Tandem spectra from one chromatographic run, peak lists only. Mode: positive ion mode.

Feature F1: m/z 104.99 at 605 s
{"data": [[55.972, 6], [56.950, 5], [58.066, 33], [70.066, 56], [88.077, 100], [93.974, 6]]}

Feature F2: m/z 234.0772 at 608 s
{"data": [[112.074, 29], [144.994, 100], [234.078, 92]]}

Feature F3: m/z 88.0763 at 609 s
{"data": [[70.066, 29], [71.069, 1], [72.045, 4], [72.082, 30], [88.077, 100]]}

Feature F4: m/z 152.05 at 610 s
{"data": [[58.066, 14], [59.074, 19], [118.010, 2], [134.060, 6], [136.084, 2], [152.048, 100]]}

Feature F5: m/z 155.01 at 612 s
{"data": [[57.035, 12], [98.985, 100], [155.011, 20]]}

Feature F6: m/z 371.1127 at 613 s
{"data": [[59.050, 2], [95.050, 7], [111.045, 3], [147.065, 4], [153.934, 2], [261.054, 3], [265.086, 3], [267.066, 4], [275.072, 3], [277.087, 8], [284.058, 2], [289.051, 4], [292.075, 4], [293.081, 19], [303.066, 14], [307.097, 15], [309.116, 3], [310.079, 2], [311.089, 2], [321.076, 35], [322.080, 7], [325.108, 11], [335.092, 20], [336.098, 2], [339.087, 10], [340.092, 2], [353.103, 26], [371.113, 100]]}

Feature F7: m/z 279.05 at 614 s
{"data": [[57.071, 3], [149.024, 47], [167.034, 5], [189.056, 2], [207.066, 7], [261.040, 100], [262.043, 8], [279.051, 16]]}

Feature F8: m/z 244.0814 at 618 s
{"data": [[84.045, 13], [97.029, 38], [130.050, 100], [130.938, 3], [142.051, 4], [180.066, 27], [208.062, 5], [226.050, 3], [226.072, 77], [244.083, 17]]}

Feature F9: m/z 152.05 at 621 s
{"data": [[58.066, 14], [59.074, 23], [107.086, 3], [134.061, 2], [135.056, 2], [152.048, 100]]}

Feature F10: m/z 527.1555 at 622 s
{"data": [[53.893, 2], [95.050, 3], [265.087, 3], [277.058, 2], [277.087, 4], [281.084, 2], [293.083, 10], [307.098, 7], [309.115, 2], [321.076, 20], [322.086, 3], [322.938, 2], [335.093, 9], [339.087, 3], [353.103, 31], [354.107, 2], [371.115, 15], [477.122, 3], [495.131, 11], [509.148, 8], [527.157, 100]]}

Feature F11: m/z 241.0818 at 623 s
{"data": [[60.045, 3], [84.045, 100], [85.049, 4], [85.066, 27], [102.056, 4], [103.076, 3], [110.072, 2], [113.072, 2], [129.066, 3], [130.051, 42], [195.077, 6], [223.071, 9], [224.075, 3], [241.082, 33]]}

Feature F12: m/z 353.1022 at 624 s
{"data": [[80.949, 3], [82.946, 4], [95.050, 4], [103.076, 5], [153.027, 3], [170.963, 3], [261.058, 5], [275.070, 4], [277.086, 13], [279.065, 5], [289.050, 5], [292.075, 7], [293.083, 29], [303.066, 24], [307.097, 30], [309.114, 24], [311.092, 5], [320.068, 4], [321.076, 26], [335.093, 52], [336.096, 8], [353.103, 100]]}

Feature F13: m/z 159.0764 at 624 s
{"data": [[56.051, 2], [58.066, 5], [70.066, 6], [76.929, 10], [85.077, 9], [87.093, 4], [88.040, 11], [100.040, 2], [102.056, 12], [112.076, 4], [113.072, 7], [114.056, 20], [131.082, 100], [159.077, 11]]}

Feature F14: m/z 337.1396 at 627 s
{"data": [[81.906, 2], [85.029, 4], [130.065, 2], [132.044, 3], [157.077, 14], [158.061, 5], [174.056, 22], [175.087, 42], [187.087, 4], [199.086, 3], [200.072, 6], [217.098, 100], [218.101, 4], [254.101, 3], [294.097, 3], [319.130, 3], [337.141, 39]]}

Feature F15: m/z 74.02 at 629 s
{"data": [[56.051, 100], [58.067, 83], [59.074, 91]]}

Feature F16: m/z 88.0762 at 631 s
{"data": [[68.051, 1], [70.066, 29], [72.045, 4], [72.082, 14], [88.077, 100]]}

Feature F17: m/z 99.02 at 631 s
{"data": [[54.035, 3], [55.055, 16], [56.966, 100], [58.954, 4], [69.035, 4], [71.050, 5], [71.953, 69], [72.045, 15], [82.030, 5], [83.087, 45]]}

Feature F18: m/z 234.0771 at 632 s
{"data": [[80.949, 3], [97.904, 3], [106.051, 3], [112.074, 25], [144.994, 100], [234.078, 82]]}

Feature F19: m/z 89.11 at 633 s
{"data": [[70.066, 27], [71.069, 4], [72.045, 19], [72.082, 100]]}

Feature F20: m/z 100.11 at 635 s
{"data": [[55.055, 43], [56.966, 13], [58.030, 4], [59.062, 100], [60.045, 4], [71.953, 9], [72.045, 13], [82.065, 2], [83.087, 90], [84.045, 3], [84.090, 3], [100.113, 27]]}

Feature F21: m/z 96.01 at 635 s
{"data": [[54.035, 33], [67.055, 22], [68.035, 15], [68.050, 100]]}

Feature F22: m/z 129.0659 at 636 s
{"data": [[55.055, 2], [56.050, 2], [82.066, 7], [83.061, 79], [84.045, 59], [88.076, 2], [111.056, 2], [112.077, 2], [129.066, 100]]}

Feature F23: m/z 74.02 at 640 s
{"data": [[56.051, 100], [58.066, 17]]}

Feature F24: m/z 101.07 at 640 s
{"data": [[55.055, 16], [59.062, 100], [60.045, 7], [74.061, 3], [74.097, 6], [83.087, 22], [84.045, 3], [84.090, 3], [101.072, 3]]}

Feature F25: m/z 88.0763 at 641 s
{"data": [[70.066, 27], [72.045, 5], [72.082, 19], [72.999, 1], [88.077, 100]]}

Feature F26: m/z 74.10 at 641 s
{"data": [[56.051, 4], [74.097, 100]]}

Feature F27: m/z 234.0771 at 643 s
{"data": [[88.022, 5], [112.074, 22], [144.994, 100], [174.077, 8], [184.892, 4], [198.078, 5], [204.782, 4], [216.088, 4], [234.077, 78]]}

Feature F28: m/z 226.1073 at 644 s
{"data": [[56.051, 3], [60.045, 100], [69.071, 3], [90.056, 10], [107.050, 4], [114.962, 11], [121.040, 3], [208.098, 3], [226.109, 20]]}

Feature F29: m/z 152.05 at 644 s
{"data": [[58.066, 17], [59.074, 26], [74.874, 1], [89.061, 2], [134.061, 3], [152.048, 100]]}

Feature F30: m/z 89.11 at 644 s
{"data": [[70.066, 29], [71.070, 3], [72.045, 24], [72.082, 100], [73.085, 3]]}

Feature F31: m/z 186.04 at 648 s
{"data": [[50.974, 3], [73.974, 4], [78.871, 4], [83.087, 5], [84.045, 5], [88.023, 100], [99.007, 5], [104.993, 10], [127.163, 4], [130.939, 6], [149.035, 4], [167.082, 9], [168.104, 4], [186.038, 36]]}

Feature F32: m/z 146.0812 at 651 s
{"data": [[52.000, 2], [55.056, 5], [60.046, 12], [67.017, 2], [70.030, 18], [82.066, 60], [86.061, 3], [92.098, 3], [100.040, 24], [100.077, 37], [118.051, 5], [123.965, 5], [128.071, 31], [130.051, 3], [146.082, 100]]}

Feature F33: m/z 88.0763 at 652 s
{"data": [[70.066, 26], [72.045, 5], [72.082, 17], [88.077, 100]]}

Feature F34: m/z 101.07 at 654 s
{"data": [[55.055, 14], [59.061, 100], [60.045, 6], [74.097, 6], [83.087, 27], [84.090, 3], [101.072, 6]]}

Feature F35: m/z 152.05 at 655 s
{"data": [[56.061, 1], [58.066, 14], [59.074, 20], [99.978, 1], [134.061, 3], [152.048, 100]]}

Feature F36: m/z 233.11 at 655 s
{"data": [[93.892, 2], [112.074, 8], [132.066, 9], [144.994, 45], [174.077, 100], [174.127, 2], [175.080, 8]]}

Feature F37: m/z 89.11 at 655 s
{"data": [[70.066, 30], [71.069, 4], [72.045, 24], [72.082, 100], [73.085, 3]]}

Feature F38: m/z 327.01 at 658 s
{"data": [[64.999, 2], [90.945, 3], [98.985, 100], [109.957, 3], [174.993, 47], [212.837, 3], [251.001, 13], [270.886, 3]]}

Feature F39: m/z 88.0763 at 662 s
{"data": [[70.066, 28], [72.045, 5], [72.082, 21], [88.077, 100]]}

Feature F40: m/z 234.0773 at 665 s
{"data": [[78.901, 3], [93.061, 3], [112.074, 26], [132.067, 4], [144.994, 95], [174.077, 100], [175.080, 14], [234.078, 82]]}

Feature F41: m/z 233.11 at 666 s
{"data": [[112.074, 6], [132.066, 5], [144.994, 26], [174.077, 100], [175.080, 5]]}

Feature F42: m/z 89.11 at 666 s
{"data": [[70.066, 22], [71.070, 3], [72.045, 20], [72.082, 100], [73.085, 3]]}

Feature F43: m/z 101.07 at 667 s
{"data": [[55.055, 12], [56.051, 3], [58.066, 3], [59.062, 100], [60.046, 4], [72.082, 2], [74.061, 3], [74.098, 7], [83.087, 24], [84.090, 3], [101.072, 7]]}

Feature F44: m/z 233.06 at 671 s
{"data": [[112.074, 6], [132.066, 5], [144.993, 31], [174.077, 100], [175.080, 4], [233.064, 61]]}

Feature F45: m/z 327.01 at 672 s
{"data": [[50.930, 3], [98.985, 100], [174.993, 41], [251.002, 15]]}

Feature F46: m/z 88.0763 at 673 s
{"data": [[70.066, 28], [71.069, 1], [72.045, 4], [72.082, 21], [88.077, 100]]}

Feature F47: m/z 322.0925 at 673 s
{"data": [[51.006, 1], [51.030, 1], [98.061, 1], [98.922, 1], [104.053, 4], [146.064, 7], [148.061, 21], [322.093, 100]]}

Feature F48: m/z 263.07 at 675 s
{"data": [[71.942, 4], [104.993, 100], [189.977, 5]]}

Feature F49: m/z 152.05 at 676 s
{"data": [[58.066, 13], [59.074, 20], [70.037, 1], [89.061, 2], [93.071, 2], [134.061, 2], [152.048, 100]]}

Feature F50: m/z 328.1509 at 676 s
{"data": [[98.985, 24], [114.056, 8], [174.993, 8], [176.990, 2], [183.113, 2], [185.092, 2], [210.125, 3], [227.103, 72], [228.107, 4], [252.998, 1], [286.141, 4], [328.151, 100]]}

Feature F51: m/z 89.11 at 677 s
{"data": [[70.066, 21], [72.045, 18], [72.082, 100], [73.085, 3]]}

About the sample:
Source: Solirubrobacter_sp
Acquired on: Q Exactive
Preparation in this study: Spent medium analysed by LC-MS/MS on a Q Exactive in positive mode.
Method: Q Exactive, positive mode, LC-MS/MS
Strain: URHD0082
Treatment: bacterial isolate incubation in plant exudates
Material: spent medium
Dataset: Avena isolates exudates uptake
Repository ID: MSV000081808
